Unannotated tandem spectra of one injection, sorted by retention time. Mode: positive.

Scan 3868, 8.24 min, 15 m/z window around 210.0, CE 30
80.948;95, 149.023;110, 160.917;250, 171.014;194, 174.932;118, 186.969;349, 187.008;106, 188.948;146, 201.024;315, 202.964;999

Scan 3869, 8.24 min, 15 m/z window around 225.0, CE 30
57.071;217, 69.071;216, 90.977;999, 95.050;234, 141.000;217, 185.030;376, 201.024;231, 215.040;567, 223.076;364, 224.128;204

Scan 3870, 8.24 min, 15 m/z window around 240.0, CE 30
57.071;268, 81.070;160, 91.058;148, 95.086;173, 109.101;133, 201.024;138, 223.063;241, 226.894;192, 237.079;999, 238.080;232

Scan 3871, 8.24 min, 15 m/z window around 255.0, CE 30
57.071;307, 69.071;183, 81.070;226, 95.050;262, 95.086;228, 109.101;183, 218.868;175, 245.050;206, 249.184;537, 251.047;999

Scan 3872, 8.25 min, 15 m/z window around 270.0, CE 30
51.941;566, 57.071;966, 71.086;548, 81.070;489, 88.076;524, 95.086;558, 109.101;458, 218.868;999, 220.884;555, 236.879;417

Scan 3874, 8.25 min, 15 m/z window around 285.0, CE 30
57.071;697, 69.071;525, 81.070;496, 95.086;594, 102.948;518, 149.023;553, 218.868;908, 220.884;963, 282.278;901, 284.295;999

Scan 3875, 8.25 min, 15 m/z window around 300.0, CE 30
57.071;177, 58.074;11, 71.086;85, 80.050;999, 81.053;45, 81.071;13, 83.086;11, 85.102;30, 90.977;17, 218.868;28

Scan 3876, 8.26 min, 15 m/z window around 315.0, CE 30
57.071;154, 59.032;155, 61.011;170, 75.027;283, 77.042;741, 79.022;245, 91.058;798, 93.037;999, 105.073;262, 313.273;149

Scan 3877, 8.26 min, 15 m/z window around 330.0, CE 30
75.027;241, 93.037;518, 95.061;157, 152.062;129, 153.070;159, 233.036;164, 251.046;103, 325.292;221, 327.078;999, 328.081;246

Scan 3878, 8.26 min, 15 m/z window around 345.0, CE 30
59.032;504, 61.011;393, 73.047;367, 75.027;691, 77.042;866, 91.058;842, 93.037;972, 105.073;308, 329.323;999, 330.326;317

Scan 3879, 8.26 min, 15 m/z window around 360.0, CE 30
57.071;309, 71.086;192, 81.070;190, 93.037;974, 95.086;264, 109.101;193, 323.276;251, 341.305;223, 353.266;999, 354.271;261

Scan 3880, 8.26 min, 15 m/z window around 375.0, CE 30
57.071;261, 75.027;287, 77.042;513, 83.086;218, 91.058;799, 93.037;999, 329.323;795, 330.325;235, 343.339;767, 357.354;461

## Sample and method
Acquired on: Thermo Q Exactive Orbitrap
Sample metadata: method: positive ion mode, C18 reversed phase; run type: standard; material: small molecule standard mixes; pulldowngroup: standards; chromatography: Reversed phase; Thermo Hypersil GOLD aQ C18 (100 x 2.1mm,1.9um); sample source: standards (STD)
Project: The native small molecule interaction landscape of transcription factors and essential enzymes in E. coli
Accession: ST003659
